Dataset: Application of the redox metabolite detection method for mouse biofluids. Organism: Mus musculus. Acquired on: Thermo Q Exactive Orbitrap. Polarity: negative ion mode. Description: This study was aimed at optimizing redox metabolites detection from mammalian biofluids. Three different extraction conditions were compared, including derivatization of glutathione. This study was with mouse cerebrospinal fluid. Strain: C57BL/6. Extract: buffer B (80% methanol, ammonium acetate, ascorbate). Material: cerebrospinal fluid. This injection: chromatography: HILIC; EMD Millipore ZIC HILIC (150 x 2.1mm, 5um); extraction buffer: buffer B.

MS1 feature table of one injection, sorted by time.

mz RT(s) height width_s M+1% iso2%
241.035 675 5.9e4 26 - -
155.947 675 3.6e4 37 - -
142.015 675 2.8e4 22 - -
122.033 675 2.6e4 129 - -
170.997 675 2.5e4 18 - -
306.945 675 1.9e4 7 - -
112.004 675 1.9e4 15 - -
223.077 675 1.9e4 7 - -
93.019 677 3.1e4 11 - -
290.052 677 2.9e4 20 - -
192.920 677 2.3e4 37 - -
224.916 679 3.7e4 37 - -
227.072 679 3.5e4 21 - -
180.973 679 2.3e4 9 - -
137.987 679 2.0e4 28 - -
187.061 679 2.0e4 39 - -
313.931 681 4.2e4 36 - -
292.892 681 3.0e4 31 - -
425.081 681 1.9e4 15 - -
246.930 683 5.5e4 35 - -
158.944 683 2.9e4 46 - -
92.026 683 2.7e4 74 - -
228.932 686 1.2e5 35 - -
294.904 686 3.8e4 28 - -
328.880 686 3.4e4 32 - -
234.158 686 2.6e4 11 - -
305.213 686 2.6e4 6 - -
112.040 686 2.3e4 13 - -
143.035 686 2.3e4 35 - -
188.955 686 2.2e4 20 - -
158.976 686 2.1e4 31 - -
140.978 688 8.5e4 39 - -
221.182 688 2.4e4 12 - -
123.056 688 2.2e4 42 - -
334.896 688 2.2e4 25 - -
90.028 688 2.0e4 15 - -
280.873 688 1.9e4 6 - -
298.914 690 3.0e4 33 - -
93.019 690 2.5e4 20 - -
318.047 690 2.1e4 18 - -
310.878 690 2.0e4 15 - -
170.997 690 2.0e4 13 - -
257.982 692 1.4e5 4 - -
426.938 692 4.5e4 5 - -
152.989 692 4.3e4 28 - -
416.947 692 4.0e4 4 - -
188.020 692 3.7e4 24 - -
134.047 692 3.4e4 22 - -
320.896 692 3.2e4 24 - -
259.985 692 3.1e4 6 - -
134.973 692 2.6e4 39 - -
203.056 692 2.5e4 20 - -
305.063 692 2.4e4 7 - -
364.991 692 2.2e4 11 - -
350.975 692 2.2e4 7 - -
238.889 692 1.9e4 20 - -
295.885 692 1.9e4 6 - -
72.993 694 3.9e4 15 - -
170.010 694 3.4e4 33 - -
280.905 694 2.7e4 15 - -
123.009 694 2.1e4 37 - -
144.030 694 1.8e4 31 - -
216.934 697 1.0e5 15 - -
150.962 697 8.3e4 9 - -
336.058 697 7.8e4 23 17 -
158.010 697 6.0e4 18 - -
183.986 697 4.5e4 15 - -
168.961 697 3.4e4 15 - -
220.936 697 3.2e4 24 - -
126.020 697 2.3e4 88 - -
141.019 697 1.9e4 20 - -
125.036 697 1.8e4 13 - -
254.982 699 1.1e5 19 - -
348.917 699 9.5e4 12 19 -
290.947 699 8.1e4 10 - -
96.977 699 7.7e4 9 - -
128.968 699 5.0e4 13 - -
184.938 699 4.9e4 15 - -
211.972 699 4.4e4 11 - -
274.925 699 4.2e4 9 - -
271.939 699 3.3e4 9 - -
444.905 699 3.1e4 9 - -
169.124 699 2.8e4 186 - -
159.066 699 2.7e4 64 - -
155.072 699 2.6e4 57 - -
235.954 699 2.5e4 18 - -
148.967 699 2.5e4 9 - -
426.895 699 2.3e4 9 - -
343.031 699 2.1e4 8 - -
199.098 699 2.0e4 22 - -
225.186 699 1.9e4 10 - -
250.910 700 4.2e4 14 - -
262.927 700 2.4e4 6 - -
347.920 700 2.3e4 12 - -
289.949 701 1.2e5 13 20 -
110.970 701 8.9e4 15 - -
200.965 701 8.8e4 13 - -
198.954 701 7.6e4 336 - -
138.988 701 5.9e4 13 - -
144.946 701 4.8e4 15 - -
234.932 701 4.6e4 17 - -
365.931 701 4.5e4 12 - -
256.927 701 4.4e4 14 - -
155.994 701 3.8e4 22 - -
132.995 701 2.9e4 11 - -
192.962 701 2.7e4 11 - -
316.882 701 2.5e4 7 - -
244.929 701 2.2e4 10 - -
223.134 701 2.1e4 15 - -
184.961 701 2.0e4 70 - -
272.936 701 2.0e4 7 - -
186.005 701 2.0e4 13 - -
269.943 702 5.5e4 13 - -
197.958 703 2.4e4 50 - -
117.056 703 2.4e4 42 - -
252.901 703 1.9e4 9 - -
179.989 703 1.9e4 15 - -
93.019 705 3.0e4 18 - -
209.030 705 2.8e4 24 - -
208.938 705 2.3e4 9 - -
154.999 705 2.2e4 13 - -
230.919 705 2.1e4 9 - -
639.136 707 2.6e4 18 - -
236.912 708 3.0e4 18 - -
134.916 708 2.5e4 18 - -
617.155 709 1.6e5 13 19 13
308.073 709 7.8e4 15 - -
611.147 710 2.4e4 14 - -
260.873 712 7.9e4 10 - -
238.892 712 7.0e4 10 - -
192.910 712 6.5e4 18 - -
194.928 712 4.7e4 11 - -
176.933 712 4.7e4 20 - -
174.041 712 2.8e4 18 - -
242.904 712 2.7e4 15 - -
308.574 712 2.5e4 11 - -
215.020 712 2.5e4 22 - -
174.909 712 2.4e4 13 - -
358.841 712 2.4e4 9 - -
103.040 712 2.3e4 50 - -
174.937 712 2.2e4 11 - -
123.056 712 2.1e4 11 - -
336.859 712 2.0e4 10 - -
196.011 712 1.9e4 24 - -
264.899 713 4.5e4 18 - -
200.986 714 6.6e4 24 - -
152.918 714 6.0e4 18 - -
136.940 714 5.4e4 18 - -
98.956 714 5.3e4 15 - -
313.004 714 5.3e4 6 - -
259.013 714 4.7e4 16 - -
254.856 714 3.4e4 5 - -
189.041 714 3.4e4 15 - -
330.871 714 2.9e4 11 - -
218.944 714 2.7e4 15 - -
170.997 714 2.3e4 11 - -
137.987 714 2.2e4 15 - -
218.905 714 2.0e4 11 - -
111.009 716 1.6e5 284 - -
93.035 716 1.2e5 11 - -
127.004 716 5.3e4 112 - -
258.882 716 4.8e4 15 - -
235.953 716 3.3e4 10 - -
199.098 716 2.5e4 22 - -
169.098 716 2.0e4 37 - -
231.015 716 1.9e4 8 - -
224.906 718 1.0e5 18 - -
187.025 718 9.0e4 9 - -
208.935 718 4.4e4 13 - -
134.047 718 2.8e4 22 - -
179.989 718 2.3e4 44 - -
239.004 718 2.0e4 7 - -
397.965 718 1.9e4 13 - -
151.077 718 1.9e4 22 - -
280.873 721 2.7e4 8 - -
151.051 721 2.0e4 15 - -
198.990 723 2.7e4 59 - -
93.019 723 2.6e4 9 - -
211.134 723 2.3e4 140 - -
121.041 723 2.0e4 31 - -
133.066 723 1.9e4 42 - -
258.921 725 6.4e4 160 - -
361.042 725 5.1e4 25 - -
292.891 725 3.2e4 12 - -
295.885 725 2.7e4 18 - -
111.045 725 2.3e4 74 - -
276.932 727 3.0e4 114 - -
176.028 727 2.5e4 26 - -
170.997 727 2.1e4 11 - -
233.924 727 2.1e4 24 - -
201.113 729 2.2e4 13 - -
257.925 729 2.2e4 9 - -
153.092 729 2.2e4 11 - -
198.005 732 1.2e5 187 15 -
257.982 732 1.1e5 4 - -
187.025 732 7.6e4 15 - -
426.937 732 5.1e4 4 - -
259.984 732 3.4e4 8 - -
416.947 732 3.1e4 7 - -
158.976 732 2.9e4 94 - -
134.961 732 2.6e4 94 - -
170.010 732 1.9e4 26 - -
357.065 734 3.3e4 12 - -
158.944 734 2.4e4 55 - -
231.000 734 2.1e4 15 - -
234.933 734 1.9e4 25 - -
97.030 734 1.9e4 18 - -
162.960 736 1.2e5 33 - -
432.127 736 3.2e4 12 - -
93.019 736 3.2e4 11 - -
96.985 736 2.4e4 144 - -
127.040 736 2.3e4 39 - -
88.040 736 2.3e4 61 - -
78.959 736 2.2e4 28 - -
158.935 736 2.0e4 9 - -
125.024 736 2.0e4 28 - -
221.182 736 2.0e4 11 - -
86.025 736 2.0e4 11 - -
105.056 736 1.9e4 92 - -
167.038 736 1.9e4 22 - -
150.938 736 1.9e4 31 - -
96.978 738 8.6e4 13 - -
185.009 738 8.6e4 22 - -
145.014 738 5.5e4 125 - -
226.036 738 3.4e4 20 - -
176.942 738 2.0e4 33 - -
117.056 740 2.4e4 114 - -
199.134 743 2.3e4 107 - -
123.056 743 2.3e4 42 - -
125.061 743 2.2e4 85 - -
151.077 743 2.1e4 28 - -
123.009 743 1.9e4 48 - -
265.164 743 1.9e4 15 - -
296.883 745 2.7e4 14 - -
96.009 745 2.3e4 22 - -
206.938 745 1.9e4 22 - -
157.051 745 1.9e4 77 - -
220.936 747 3.3e4 30 - -
459.327 747 2.1e4 11 - -
264.908 747 2.1e4 3 - -
260.929 747 2.1e4 8 - -
101.061 749 1.4e5 128 - -
286.923 749 3.0e4 32 - -
93.019 749 2.9e4 11 - -
150.002 749 2.9e4 207 - -
235.954 749 2.6e4 15 - -
288.887 749 1.9e4 28 - -
134.973 751 3.3e4 157 - -
224.916 751 2.3e4 10 - -
96.977 754 7.8e4 9 - -
170.997 754 2.3e4 24 - -
167.038 754 2.0e4 39 - -
148.962 756 4.3e4 353 - -
188.955 756 3.2e4 103 - -
135.945 756 3.2e4 164 - -
234.922 756 2.0e4 8 - -
181.959 756 1.9e4 24 - -
105.936 758 3.2e4 37 - -
224.083 758 2.8e4 22 - -
137.987 758 1.9e4 28 - -
280.905 760 4.5e4 109 - -
220.147 760 4.1e4 27 - -
169.087 760 3.2e4 83 - -
312.902 760 3.1e4 9 - -
183.103 760 2.6e4 74 - -
208.935 760 2.5e4 72 - -
169.098 760 2.4e4 48 - -
133.066 760 1.9e4 22 - -
181.992 762 3.4e4 46 - -
116.983 764 2.3e4 18 - -
159.103 764 2.0e4 31 - -
236.870 764 2.0e4 21 - -
134.047 767 3.3e4 44 - -
306.897 767 2.8e4 28 - -
131.071 767 2.2e4 48 - -
150.938 767 2.1e4 35 - -
240.871 769 5.4e4 12 - -
93.019 769 3.4e4 13 - -
237.871 769 3.0e4 20 - -
234.872 769 2.9e4 15 - -
238.870 771 3.9e4 15 - -
352.894 771 2.6e4 20 - -
239.871 771 2.0e4 19 - -
242.873 771 2.0e4 14 - -
306.985 773 1.1e5 9 - -
257.982 773 4.5e4 9 - -
309.174 773 3.4e4 7 - -
163.113 773 1.9e4 37 - -
155.072 775 2.8e4 111 - -
131.083 775 2.5e4 18 - -
147.030 778 1.6e5 22 - -
96.977 778 7.7e4 11 - -
329.015 778 3.1e4 11 - -
86.025 778 2.2e4 37 - -
344.853 778 2.1e4 54 - -
134.865 778 2.1e4 26 - -
103.999 778 1.9e4 26 - -
241.035 778 1.9e4 11 - -
269.212 778 1.9e4 12 - -
321.047 780 2.5e4 19 - -
132.868 780 2.5e4 44 - -
130.051 780 2.0e4 26 - -
170.082 782 2.0e4 28 - -
172.917 782 2.0e4 68 - -
238.949 782 1.9e4 24 - -
153.092 782 1.9e4 22 - -
187.025 784 4.7e4 11 - -
151.051 784 2.0e4 24 - -
182.956 784 2.0e4 79 - -
279.053 785 5.7e4 8 - -
180.958 786 1.1e5 429 - -
346.878 786 2.8e4 51 - -
134.047 786 2.7e4 15 - -
166.958 789 2.5e4 120 - -
157.051 789 2.4e4 15 - -
125.024 789 2.2e4 22 - -
147.030 791 1.5e5 11 - -
162.960 791 1.3e5 55 - -
400.869 791 2.9e4 42 - -
336.899 791 2.3e4 15 - -
246.930 793 9.9e4 133 - -
159.066 793 2.6e4 59 - -
312.915 793 2.6e4 27 - -
350.037 794 3.0e4 13 - -
140.966 795 8.2e4 367 13 -
207.139 795 2.3e4 24 - -
96.009 795 1.9e4 9 - -
134.047 797 3.5e4 26 - -
320.896 800 4.1e4 64 - -
146.966 800 2.2e4 15 - -
94.993 802 8.6e4 92 - -
170.997 804 2.0e4 11 - -
96.009 804 2.0e4 11 - -
117.019 806 1.6e5 20 - -
162.960 806 1.3e5 9 - -
194.940 806 3.9e4 203 - -
256.891 806 3.6e4 48 - -
350.870 806 2.4e4 10 - -
199.098 806 2.1e4 26 - -
150.938 806 1.9e4 9 - -
94.993 808 9.1e4 13 - -
279.053 808 5.4e4 10 - -
187.025 808 5.0e4 13 - -
185.009 808 4.7e4 15 - -
257.982 808 4.4e4 7 - -
238.128 808 2.3e4 14 - -
221.182 808 2.2e4 14 - -
396.972 808 1.9e4 7 - -
185.118 810 3.0e4 168 - -
239.020 810 2.2e4 17 - -
254.926 810 1.9e4 8 - -
138.942 813 2.3e4 50 - -
298.914 815 3.7e4 95 - -
416.947 815 2.7e4 12 - -
173.082 817 3.1e4 45 - -
172.977 817 2.0e4 37 - -
278.881 817 1.9e4 13 - -
96.977 819 6.9e4 18 - -
96.009 819 2.0e4 22 - -
396.960 821 9.3e4 4 - -
279.053 821 7.8e4 8 - -
334.897 821 4.5e4 88 - -
220.936 821 3.4e4 10 - -
114.020 821 3.3e4 22 - -
146.966 821 2.6e4 18 - -
247.912 821 2.0e4 7 - -
134.047 824 2.8e4 9 - -
169.098 824 2.6e4 35 - -
112.040 828 2.4e4 46 - -
92.025 828 2.3e4 30 - -
299.044 828 2.1e4 20 - -
362.855 828 2.0e4 21 - -
173.958 830 8.8e4 181 - -
310.902 830 2.7e4 10 - -
94.993 832 9.8e4 18 - -
298.047 832 3.0e4 4 - -
125.024 832 2.1e4 76 - -
178.096 835 3.4e4 63 - -
169.087 835 3.3e4 15 - -
74.025 837 1.9e4 9 - -
134.047 839 3.8e4 22 - -
170.010 839 1.9e4 29 - -
80.965 840 1.3e5 126 - -
244.906 840 4.5e4 231 - -
227.071 840 3.3e4 11 - -
207.139 840 2.1e4 44 - -
182.956 840 1.9e4 14 - -
96.977 842 6.9e4 10 - -
121.041 842 2.6e4 13 - -
116.929 843 5.4e4 68 - -
227.020 843 5.3e4 26 - -
155.947 843 4.0e4 64 - -
394.851 843 3.4e4 8 - -
185.091 843 2.5e4 26 - -
223.077 843 1.9e4 17 - -
197.958 845 1.9e4 17 - -
143.035 845 1.9e4 35 - -
93.035 846 1.5e5 302 - -
212.002 846 3.5e4 57 - -
198.990 846 2.4e4 35 - -
